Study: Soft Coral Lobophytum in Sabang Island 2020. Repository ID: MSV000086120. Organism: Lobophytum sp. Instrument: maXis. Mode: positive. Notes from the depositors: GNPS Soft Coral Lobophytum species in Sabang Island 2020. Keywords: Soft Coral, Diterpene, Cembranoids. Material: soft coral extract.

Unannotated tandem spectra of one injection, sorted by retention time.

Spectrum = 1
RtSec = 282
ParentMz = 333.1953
peak_mz	intensity
165.068	999
203.087	418
149.071	213
177.070	150
137.070	137
189.070	131
145.075	112
133.074	98
135.054	96
107.055	94
175.089	94
131.059	93
166.071	90
105.039	88
END

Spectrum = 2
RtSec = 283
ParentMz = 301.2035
peak_mz	intensity
175.089	999
105.039	850
157.077	846
133.075	841
145.075	737
119.057	725
159.093	626
143.060	578
161.073	570
107.056	564
171.094	559
147.092	556
169.079	535
131.059	517
END

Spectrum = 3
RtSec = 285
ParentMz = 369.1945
peak_mz	intensity
369.195	999
341.164	10
339.182	10
337.167	8
177.071	7
339.150	5
163.050	5
END

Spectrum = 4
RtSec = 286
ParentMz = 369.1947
peak_mz	intensity
369.195	999
341.161	16
337.168	9
177.069	8
339.181	6
339.150	5
END

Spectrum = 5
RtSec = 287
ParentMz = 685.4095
peak_mz	intensity
369.195	999
370.198	228
341.198	130
371.206	67
339.183	45
END

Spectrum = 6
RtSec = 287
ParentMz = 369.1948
peak_mz	intensity
369.195	999
145.075	17
133.076	16
341.163	15
131.057	15
105.040	13
159.093	13
165.069	12
149.071	10
147.092	9
339.148	9
93.037	9
337.165	9
143.059	9
END

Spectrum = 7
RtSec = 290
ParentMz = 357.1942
peak_mz	intensity
357.193	999
355.178	525
131.059	361
105.039	238
133.073	238
119.057	229
161.072	220
157.078	198
145.075	183
143.060	172
173.074	172
183.093	165
121.072	149
159.095	135
END

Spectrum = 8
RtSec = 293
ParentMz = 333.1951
peak_mz	intensity
149.071	999
107.055	906
133.075	866
161.073	713
119.057	692
175.089	656
147.056	650
105.040	619
145.075	605
157.077	582
131.059	570
159.093	524
135.054	518
165.068	488
END

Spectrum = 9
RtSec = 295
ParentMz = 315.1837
peak_mz	intensity
145.076	999
105.040	992
119.057	963
133.075	924
143.060	887
163.052	870
171.094	859
107.055	852
157.077	769
131.059	752
135.054	739
177.070	722
147.055	707
159.093	702
END

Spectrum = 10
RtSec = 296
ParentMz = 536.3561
peak_mz	intensity
536.355	999
104.077	772
132.075	302
478.292	89
352.255	78
178.086	77
354.263	77
476.277	72
412.280	66
252.130	58
389.154	55
145.076	54
339.181	53
105.079	47
END

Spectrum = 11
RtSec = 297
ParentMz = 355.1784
peak_mz	intensity
355.178	999
157.079	26
119.057	22
143.059	21
175.092	20
353.163	19
159.093	18
105.039	16
91.022	16
161.073	14
339.181	14
199.091	13
135.056	13
145.077	13
END

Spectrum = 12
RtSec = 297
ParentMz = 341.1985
peak_mz	intensity
341.198	999
339.183	406
143.059	105
145.074	104
133.074	103
119.056	86
171.095	75
183.094	70
155.061	69
163.090	67
197.112	64
265.180	62
283.192	60
175.126	59
END
